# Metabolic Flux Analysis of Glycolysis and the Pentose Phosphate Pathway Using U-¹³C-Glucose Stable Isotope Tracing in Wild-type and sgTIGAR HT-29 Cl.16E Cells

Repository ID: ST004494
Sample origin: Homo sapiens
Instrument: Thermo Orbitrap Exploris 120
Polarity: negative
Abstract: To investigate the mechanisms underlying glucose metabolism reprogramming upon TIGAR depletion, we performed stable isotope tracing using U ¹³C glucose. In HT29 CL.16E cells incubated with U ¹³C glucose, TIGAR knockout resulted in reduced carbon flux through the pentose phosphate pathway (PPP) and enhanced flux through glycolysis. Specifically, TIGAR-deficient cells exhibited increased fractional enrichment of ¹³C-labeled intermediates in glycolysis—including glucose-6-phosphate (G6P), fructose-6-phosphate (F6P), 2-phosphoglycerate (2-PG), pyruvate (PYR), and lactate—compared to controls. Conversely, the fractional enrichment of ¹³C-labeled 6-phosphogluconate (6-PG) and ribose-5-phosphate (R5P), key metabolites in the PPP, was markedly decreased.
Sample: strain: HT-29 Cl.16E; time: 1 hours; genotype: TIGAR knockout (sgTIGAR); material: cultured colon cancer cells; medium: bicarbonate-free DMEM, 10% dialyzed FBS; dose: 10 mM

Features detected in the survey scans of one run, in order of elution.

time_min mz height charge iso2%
0.41 762.508 1.2e6 1 -
0.41 804.577 1.1e6 1 -
0.41 135.045 1.0e6 - -
0.41 723.516 7.1e5 - -
0.41 262.976 6.9e5 - -
0.41 742.539 6.3e5 1 -
0.41 754.296 5.6e5 - -
0.41 597.203 5.0e5 - -
0.41 812.544 4.9e5 - -
0.41 339.181 4.2e5 - -
0.41 149.061 3.8e5 - -
0.41 324.976 3.8e5 - -
0.41 358.153 3.5e5 - -
0.41 335.221 3.4e5 - -
0.41 280.987 3.3e5 - -
0.41 599.200 3.0e5 - -
0.41 90.843 2.9e5 - -
0.41 84.726 2.6e5 - -
0.41 319.228 2.3e5 - -
0.41 90.955 2.3e5 - -
0.41 557.271 2.0e5 - -
0.41 342.247 1.8e6 - -
0.41 225.186 1.8e6 1 -
0.41 213.186 1.6e6 1 -
0.41 714.508 1.1e6 1 -
0.41 774.566 6.9e5 1 -
0.41 87.841 6.8e5 - -
0.41 819.551 6.1e5 - -
0.41 309.205 6.0e5 - -
0.41 793.535 5.6e5 - -
0.41 217.976 4.6e5 - -
0.41 390.322 4.5e5 - -
0.41 898.579 4.2e5 - -
0.41 239.202 4.1e5 - -
0.41 534.284 4.0e5 - -
0.41 786.529 3.6e5 - -
0.41 87.617 2.9e5 - -
0.41 87.952 2.7e5 - -
0.41 735.500 2.3e5 - -
0.41 254.140 2.2e5 - -
0.41 765.504 2.2e5 - -
0.41 546.391 2.0e5 - -
0.42 736.513 1.3e6 1 26
0.42 716.524 3.7e5 - -
0.42 688.493 3.1e5 1 -
0.42 445.187 2.6e5 - -
0.42 737.496 1.9e5 - -
0.42 239.129 1.4e6 - -
0.42 135.045 1.3e6 - -
0.42 168.989 1.3e6 - -
0.42 144.046 7.8e5 - -
0.42 234.984 2.8e5 - -
0.42 197.020 2.7e5 - -
0.42 150.002 2.3e5 - -
0.43 804.612 6.9e5 - -
0.43 195.066 5.4e5 - -
0.43 295.228 4.7e5 - -
0.43 151.040 4.4e5 - -
0.43 343.251 3.6e5 - -
0.43 314.216 3.3e5 - -
0.43 362.291 3.1e5 - -
0.43 255.197 2.5e5 - -
0.43 330.227 2.4e5 - -
0.43 235.170 2.2e5 - -
0.43 224.056 1.6e6 - -
0.43 734.461 9.9e5 1 -
0.43 273.171 6.5e5 - -
0.43 207.139 4.7e5 - -
0.43 413.209 4.4e5 - -
0.43 554.252 3.4e5 - -
0.43 281.173 3.4e5 - -
0.43 745.515 3.3e5 - -
0.43 740.524 3.0e5 - -
0.43 760.512 2.9e5 - -
0.43 349.144 2.8e5 - -
0.43 820.554 2.3e5 - -
0.43 694.466 2.2e5 - -
0.43 223.170 2.0e5 - -
0.43 325.157 2.0e5 - -
0.44 121.030 1.3e6 - -
0.44 872.563 4.4e5 - -
0.44 537.364 2.7e5 - -
0.44 94.005 2.7e5 - -
0.44 410.235 2.7e5 - -
0.44 287.150 2.5e5 - -
0.44 791.519 2.4e5 - -
0.44 586.944 2.1e5 - -
0.44 708.446 1.1e6 1 16
0.44 197.155 8.0e5 1 -
0.44 112.052 5.0e5 - -
0.44 686.476 4.5e5 1 -
0.44 185.155 1.5e6 1 -
0.44 225.072 1.4e6 1 -
0.44 146.966 7.9e5 - -
0.44 311.223 3.7e5 - -
0.44 285.134 2.8e5 - -
0.44 672.498 2.4e5 - -
0.45 271.228 1.9e6 1 -
0.45 706.430 6.4e5 1 -
0.45 257.139 2.3e5 - -
0.45 656.357 1.9e5 1 -
0.45 167.061 1.9e5 - -
0.45 281.143 4.0e5 - -
0.45 680.414 3.6e5 1 -
0.45 354.109 2.5e5 - -
0.45 245.139 2.3e5 - -
0.45 328.119 2.0e5 - -
0.45 351.134 1.9e5 - -
0.46 230.997 8.1e5 - -
0.46 249.150 4.6e5 1 -
0.46 84.991 4.1e5 - -
0.46 201.025 3.2e5 1 -
0.46 277.145 7.1e5 1 -
0.46 182.010 5.3e5 - -
0.46 591.341 1.9e5 - -
0.47 183.005 1.4e6 - -
0.47 273.629 4.3e5 - -
0.47 313.238 3.2e5 - -
0.47 759.566 5.8e5 1 -
0.47 309.170 3.8e5 - -
0.47 534.320 2.6e5 - -
0.47 630.341 2.6e5 1 -
0.47 227.165 2.5e5 - -
0.47 251.165 2.1e5 - -
0.47 594.341 2.1e5 - -
0.48 162.982 1.2e6 - -
0.48 93.009 9.3e5 - -
0.48 582.342 8.8e5 1 -
0.48 761.582 6.0e5 1 -
0.48 183.139 3.8e5 - -
0.48 253.123 3.7e5 1 57
0.48 606.341 3.2e5 - -
0.48 654.341 2.3e5 1 -
0.48 283.134 1.9e5 - -
0.48 325.202 2.5e5 - -
0.49 236.105 1.9e6 1 -
0.49 273.127 1.5e6 - -
0.49 215.002 1.2e6 - -
0.49 221.155 9.8e5 1 -
0.49 165.979 7.4e5 - -
0.49 378.153 3.2e5 1 -
0.49 211.056 3.1e5 - -
0.49 295.134 3.0e5 - -
0.49 733.550 2.9e5 1 -
0.49 315.254 2.3e5 - -
0.49 135.045 2.2e5 - -
0.49 628.326 1.8e5 - -
0.49 580.326 1.7e6 1 -
0.49 168.989 9.6e5 - -
0.49 243.197 2.4e5 - -
0.49 220.147 2.3e5 - -
0.49 375.179 2.3e5 - -
0.49 169.123 3.7e5 - -
0.49 98.949 2.6e5 - -
0.50 146.966 1.4e6 - -
0.50 283.192 2.2e5 - -
0.50 237.186 4.9e5 1 -
0.51 239.126 1.5e6 1 -
0.51 281.176 4.2e5 - -
0.51 99.009 2.0e5 - -
0.51 414.213 5.5e5 1 -
0.51 634.276 1.9e5 - -
0.52 172.040 6.6e5 - -
0.52 159.056 4.6e5 - -
0.52 213.150 4.0e5 - -
0.52 482.295 1.9e5 1 -
0.52 269.139 1.7e6 1 -
0.52 554.309 4.6e5 1 -
0.52 72.993 3.8e5 - -
0.52 203.002 2.9e5 - -
0.52 121.041 2.1e5 - -
0.52 107.050 2.0e5 - -
0.53 244.138 1.9e5 - -
0.53 289.166 8.0e5 1 -
0.53 881.519 4.2e5 - -
0.53 273.134 3.3e5 - -
0.53 285.207 3.0e5 - -
0.53 226.018 2.9e5 - -
0.53 225.111 2.6e5 - -
0.53 259.112 2.0e5 - -
0.54 530.289 6.9e5 1 -
0.54 885.550 6.6e5 1 -
0.54 270.207 6.0e5 1 -
0.54 134.895 5.4e5 - -
0.54 129.056 4.6e5 - -
0.54 857.519 4.5e5 1 -
0.54 199.134 3.2e5 - -
0.54 225.186 2.6e5 - -
0.54 610.276 2.4e5 1 -
0.54 608.261 2.3e5 - -
0.54 300.088 2.0e5 - -
0.54 758.498 1.6e6 1 -
0.54 786.529 1.3e6 1 -
0.54 835.535 1.2e6 1 14
0.54 626.346 1.2e6 1 -
0.54 628.362 1.0e6 1 -
0.54 833.519 1.0e6 1 -
0.54 504.273 9.5e5 1 -
0.54 861.550 7.8e5 1 28
0.54 604.363 7.4e5 1 -
0.54 883.534 6.4e5 1 -
0.54 201.113 6.4e5 - -
0.54 297.134 6.0e5 - -
0.54 538.351 5.5e5 1 -
0.54 125.097 3.7e5 - -
0.54 509.288 3.6e5 1 -
0.54 583.335 3.2e5 - -
0.54 585.352 2.9e5 - -
0.54 909.550 2.8e5 1 -
0.54 390.323 2.2e5 - -
0.54 782.498 2.2e5 - -
0.54 492.273 2.2e5 - -
0.54 267.103 2.0e5 - -
0.54 389.255 2.0e5 - -
0.54 726.456 1.9e5 - -
0.54 810.530 1.9e5 - -
0.54 602.346 1.6e6 1 -
0.54 760.514 1.1e6 1 -
0.54 807.503 1.1e6 1 18
0.54 537.331 9.6e5 1 -
0.54 568.362 9.4e5 1 -
0.54 732.482 9.3e5 1 -
0.54 506.325 9.0e5 1 -
0.54 578.346 8.9e5 1 -
0.54 508.341 6.8e5 1 -
0.54 566.383 6.2e5 1 -
0.54 492.346 6.2e5 1 -
0.54 563.347 6.1e5 1 -
0.54 198.077 6.0e5 - -
0.54 557.321 5.8e5 1 -
0.54 636.350 5.7e5 1 -
0.54 565.362 5.6e5 1 -
0.54 566.346 5.5e5 1 -
0.54 335.148 5.3e5 - -
0.54 662.365 4.9e5 1 -
0.54 215.165 4.5e5 - -
0.54 568.399 4.5e5 1 -
0.54 249.032 3.9e5 - -
0.54 327.218 3.6e5 - -
0.54 207.139 3.4e5 - -
0.54 805.487 3.4e5 1 -
0.54 256.192 3.4e5 - -
0.54 664.381 3.2e5 - -
0.54 784.514 3.1e5 1 -
0.54 608.393 3.1e5 - -
0.54 859.534 2.9e5 1 -
0.54 502.258 2.7e5 - -
0.54 345.155 2.6e5 - -
0.54 481.257 2.2e5 - -
0.54 530.302 2.2e5 - -
0.54 338.122 2.2e5 - -
0.54 855.503 2.1e5 - -
0.54 596.393 2.1e5 - -
0.54 779.471 2.1e5 - -
0.54 882.522 2.1e5 - -
0.54 287.150 1.9e5 - -
0.54 409.236 1.9e5 - -
0.54 155.108 1.8e5 - -
0.55 514.325 1.9e6 1 -
0.55 464.315 1.6e6 1 -
0.55 526.294 1.6e6 1 -
0.55 526.315 1.6e6 1 -
0.55 221.082 1.5e6 1 -
0.55 540.367 1.3e6 1 -
0.55 365.118 1.1e6 - -
0.55 345.228 1.0e6 - -
0.55 163.061 7.4e5 - -
0.55 502.294 7.3e5 1 -
0.55 462.299 6.5e5 1 -
0.55 540.331 6.0e5 1 -
0.55 639.396 5.8e5 1 -
0.55 287.140 5.7e5 - -
0.55 401.088 5.7e5 - -
0.55 277.018 5.6e5 - -
0.55 600.331 5.5e5 1 -
0.55 713.397 5.3e5 1 -
0.55 177.092 4.9e5 - -
0.55 185.118 4.6e5 - -
0.55 339.041 4.4e5 - -
0.55 450.207 4.2e5 - -
0.55 173.118 4.1e5 - -
0.55 483.169 3.9e5 - -
0.55 725.388 3.8e5 - -
0.55 255.103 3.7e5 - -
0.55 450.299 3.5e5 - -
0.55 487.305 3.4e5 - -
0.55 227.129 3.3e5 - -
0.55 676.383 3.3e5 - -
0.55 287.223 3.3e5 - -
0.55 123.902 2.9e5 - -
0.55 740.493 2.8e5 - -
0.55 341.038 2.7e5 - -
0.55 257.176 2.6e5 - -
0.55 395.207 2.6e5 - -
0.55 513.202 2.5e5 - -
0.55 453.177 2.4e5 - -
0.55 535.315 2.4e5 - -
0.55 466.330 2.3e5 - -
0.55 751.404 2.3e5 - -
0.55 435.252 2.2e5 - -
0.55 653.375 2.1e5 - -
0.55 678.399 2.1e5 - -
0.55 341.197 2.1e5 - -
0.55 739.412 2.1e5 - -
0.55 406.208 2.0e5 - -
0.55 753.419 1.9e5 - -
0.55 450.263 1.9e6 1 -
0.55 498.289 1.8e6 1 -
0.55 329.191 1.7e6 1 -
0.55 285.126 1.1e6 - -
0.55 699.417 1.1e6 1 -
0.55 452.278 9.5e5 1 -
0.55 343.213 7.4e5 - -
0.55 476.278 6.3e5 - -
0.55 296.082 6.2e5 - -
0.55 225.161 5.7e5 - -
0.55 408.224 5.7e5 - -
0.55 301.202 5.6e5 - -
0.55 777.449 4.1e5 1 -
0.55 129.092 3.7e5 - -
0.55 444.188 3.4e5 - -
0.55 259.191 3.1e5 - -
0.55 331.249 3.1e5 - -
0.55 270.117 3.0e5 - -
0.55 702.392 2.8e5 - -
0.55 264.158 2.5e5 - -
0.55 277.072 2.5e5 - -
0.55 282.982 2.5e5 - -
0.55 225.150 2.4e5 - -
0.55 203.082 2.2e5 - -
0.55 281.060 2.0e5 - -
0.56 134.047 1.1e6 - -
0.56 171.060 7.6e5 - -
0.56 751.434 4.3e5 1 -
0.56 711.381 2.3e5 - -
0.56 158.061 2.1e5 - -
0.56 415.095 1.1e6 1 -
0.56 667.190 3.3e5 - -
0.56 355.073 1.9e5 - -
0.57 188.039 8.1e5 - -
0.57 171.103 3.4e5 - -
0.58 112.986 1.6e6 - -
0.58 154.947 2.2e5 - -
0.59 188.986 4.8e5 - -
0.62 95.025 1.9e5 - -
0.64 347.244 2.4e5 1 -
0.68 158.939 2.2e5 - -
0.77 168.989 7.9e5 - -
0.80 143.991 3.2e5 - -
0.81 182.046 5.7e5 1 -
0.81 115.076 2.2e5 1 -
0.82 168.989 8.3e5 - -
0.82 143.991 2.9e5 - -
0.83 111.020 4.0e5 - -
0.84 371.059 3.9e5 - -
0.86 211.059 2.6e5 1 -
0.86 146.908 2.6e5 - -
0.87 214.033 3.8e5 - -
0.88 168.989 8.0e5 - -
0.88 119.947 2.9e5 - -
0.89 141.017 1.9e6 - -
0.89 142.087 2.6e5 1 -
0.89 165.078 2.6e5 1 -
0.91 95.025 3.0e5 - -
0.92 80.965 6.5e5 - -
0.92 112.052 3.4e5 - -
0.94 168.989 7.9e5 - -
0.95 143.991 3.4e5 - -
0.96 116.929 9.0e5 - -
0.96 122.061 3.8e5 - -
0.96 112.986 2.3e5 - -
0.97 250.989 1.9e5 1 -
0.98 169.070 5.1e5 1 -
0.98 138.056 4.8e5 - -
0.98 122.061 4.0e5 1 -
0.99 119.947 3.4e5 - -
1.00 143.991 3.6e5 - -
1.01 168.989 8.3e5 - -
1.01 112.052 3.3e5 - -
1.01 273.171 2.7e5 - -
1.04 143.991 3.8e5 - -
1.04 112.052 3.5e5 - -
1.04 73.030 2.8e5 - -
1.06 112.986 2.2e5 - -
1.07 223.028 1.4e6 - -
1.08 139.076 9.6e5 - -
1.08 168.989 8.7e5 1 -
1.09 162.077 8.7e5 1 -
1.09 268.044 6.8e5 1 -
1.09 287.051 3.9e5 1 -
1.09 101.061 1.5e6 - -
1.09 290.026 2.5e5 1 -
1.10 205.048 2.0e5 - -
1.10 168.989 8.8e5 - -
1.11 101.061 1.6e6 - -
1.11 354.052 1.4e6 - -
1.11 375.031 8.9e5 1 -
1.11 355.045 3.1e5 1 -
1.12 438.027 5.4e5 1 -
1.12 112.052 3.7e5 - -
